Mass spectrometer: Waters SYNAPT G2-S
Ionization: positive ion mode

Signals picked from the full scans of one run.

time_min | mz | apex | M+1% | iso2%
9.62 | 844.529 | 8.9e3 | - | -
9.62 | 845.534 | 8.7e3 | - | -
9.62 | 818.508 | 8.4e3 | - | -
9.62 | 794.517 | 8.3e3 | - | -
9.62 | 831.525 | 8.1e3 | - | -
9.62 | 695.425 | 8.1e3 | - | -
9.62 | 735.460 | 7.8e3 | - | -
9.62 | 774.989 | 7.7e3 | - | -
9.62 | 677.419 | 7.6e3 | - | -
9.62 | 776.506 | 7.5e3 | - | -
9.62 | 752.971 | 7.5e3 | - | -
9.62 | 842.556 | 7.4e3 | - | -
9.62 | 744.478 | 7.0e3 | - | -
9.62 | 773.997 | 7.0e3 | - | -
9.62 | 678.437 | 7.0e3 | - | -
9.62 | 783.515 | 6.9e3 | - | -
9.62 | 791.496 | 6.8e3 | - | -
9.62 | 770.513 | 6.7e3 | - | -
9.62 | 836.543 | 6.6e3 | - | -
9.62 | 718.444 | 6.5e3 | - | -
9.62 | 728.475 | 6.4e3 | - | -
9.62 | 809.501 | 6.4e3 | - | -
9.62 | 755.495 | 6.0e3 | - | -
9.62 | 707.459 | 6.0e3 | - | -
9.62 | 801.005 | 5.9e3 | - | -
9.62 | 811.666 | 5.6e3 | - | -
9.62 | 710.453 | 5.5e3 | - | -
9.62 | 692.454 | 5.0e3 | - | -
9.62 | 684.762 | 4.7e3 | - | -
9.68 | 770.496 | 1.3e4 | 65 | -
9.68 | 703.441 | 1.2e4 | - | -
9.68 | 733.453 | 1.2e4 | - | -
9.68 | 778.496 | 1.1e4 | 69 | -
9.68 | 712.444 | 1.0e4 | - | -
9.68 | 848.546 | 9.9e3 | 78 | -
9.68 | 769.496 | 8.3e3 | - | -
9.68 | 819.510 | 7.2e3 | - | -
9.68 | 746.493 | 6.9e3 | - | -
9.68 | 777.506 | 6.4e3 | - | -
9.68 | 834.519 | 5.3e3 | - | -
